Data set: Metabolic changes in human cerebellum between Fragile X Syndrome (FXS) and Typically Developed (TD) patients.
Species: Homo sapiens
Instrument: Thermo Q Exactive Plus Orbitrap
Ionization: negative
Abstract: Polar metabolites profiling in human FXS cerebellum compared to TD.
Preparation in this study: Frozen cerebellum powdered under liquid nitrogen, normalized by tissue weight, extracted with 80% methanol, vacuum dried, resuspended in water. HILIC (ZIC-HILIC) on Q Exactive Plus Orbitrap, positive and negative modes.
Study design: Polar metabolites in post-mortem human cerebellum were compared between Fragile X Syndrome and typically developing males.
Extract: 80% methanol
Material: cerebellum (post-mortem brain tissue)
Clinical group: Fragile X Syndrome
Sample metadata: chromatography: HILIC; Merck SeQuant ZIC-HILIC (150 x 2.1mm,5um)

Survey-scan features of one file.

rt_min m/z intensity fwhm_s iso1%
15.82 131.035 1.2e5 7 -
15.82 130.040 1.1e5 6 -
15.82 150.066 1.0e5 19 -
15.82 159.067 9.9e4 7 -
15.82 107.024 9.9e4 20 -
15.82 82.028 9.8e4 19 -
15.82 149.046 9.8e4 4 -
15.82 186.078 9.3e4 6 -
15.82 157.051 9.1e4 7 -
15.82 162.066 8.8e4 6 -
15.82 175.062 8.8e4 6 -
15.82 121.051 8.8e4 7 -
15.82 124.050 7.8e4 22 -
15.82 189.078 7.5e4 6 -
15.82 108.019 7.3e4 6 -
15.82 147.067 6.6e4 6 -
15.82 125.035 6.2e4 20 -
15.82 187.062 6.0e4 16 -
15.82 110.035 5.7e4 7 -
15.82 202.073 5.6e4 6 -
15.82 138.066 5.6e4 6 -
15.82 140.045 4.8e4 6 -
15.82 164.046 4.4e4 15 -
15.82 214.073 4.2e4 6 -
15.82 144.056 4.1e4 16 -
15.82 134.071 3.7e4 15 -
15.82 146.071 3.6e4 6 -
15.82 188.057 3.5e4 6 -
15.82 184.062 3.5e4 7 -
15.82 166.061 3.4e4 22 -
15.82 228.089 3.1e4 12 -
15.82 161.082 2.8e4 6 -
15.82 127.050 2.2e4 22 -
15.82 224.094 2.2e4 4 -
15.82 191.107 2.0e4 10 -
15.82 197.154 2.0e4 19 -
15.82 152.071 1.9e4 36 -
15.85 167.071 2.2e4 7 -
15.87 183.138 1.8e4 15 -
15.87 141.055 1.8e4 13 -
15.90 216.903 1.8e4 7 -
15.92 191.019 2.2e4 15 -
15.92 138.019 2.1e4 91 -
15.92 201.113 2.0e4 15 -
15.95 129.055 1.4e5 6 -
15.95 91.029 1.2e5 7 -
15.95 160.051 5.6e4 7 -
15.95 136.918 4.9e4 32 -
15.95 146.071 4.2e4 7 -
15.95 146.035 4.0e4 7 -
15.95 138.030 3.1e4 7 -
15.95 210.078 2.6e4 12 -
15.95 226.073 1.9e4 4 -
15.95 243.100 1.9e4 6 -
15.95 165.077 1.9e4 6 -
15.95 200.093 1.9e4 7 -
15.95 199.062 1.9e4 6 -
15.97 131.035 9.4e4 6 -
15.97 189.077 5.6e4 12 -
15.97 164.046 4.1e4 7 -
15.97 216.089 3.5e4 7 -
15.97 123.019 2.7e4 6 -
15.97 147.027 2.5e4 15 -
15.97 151.050 2.2e4 6 -
15.97 161.082 2.0e4 9 -
15.97 179.056 1.9e4 6 -
15.97 126.030 1.9e4 16 -
15.97 135.894 1.7e4 19 -
15.97 85.998 1.7e4 9 -
15.99 220.178 2.2e4 28 -
15.99 226.181 1.7e4 4 -
16.02 162.960 1.1e5 33 -
16.02 206.163 2.0e4 36 -
16.02 127.039 2.0e4 22 -
16.04 116.923 2.7e4 7 -
16.04 103.998 2.3e4 28 -
16.04 125.060 1.9e4 7 -
16.07 92.928 1.7e5 12 -
16.07 115.039 1.7e5 97 -
16.07 91.029 1.3e5 12 -
16.07 131.035 1.1e5 6 -
16.07 116.024 3.5e4 29 -
16.07 155.070 3.0e4 29 -
16.07 183.102 2.8e4 29 -
16.07 226.073 2.5e4 4 -
16.07 141.055 2.2e4 20 -
16.07 232.084 2.1e4 4 -
16.07 137.939 1.9e4 20 -
16.07 87.019 1.9e4 22 -
16.07 137.023 1.9e4 9 -
16.09 142.050 2.5e4 55 -
16.09 170.081 2.0e4 22 -
16.09 158.089 1.8e4 20 -
16.12 129.055 1.6e5 7 -
16.12 144.066 1.8e4 16 -
16.14 101.060 1.5e5 30 -
16.16 132.056 2.0e5 9 -
16.16 136.051 1.4e5 10 -
16.16 131.035 8.6e4 9 -
16.16 191.057 3.6e4 9 -
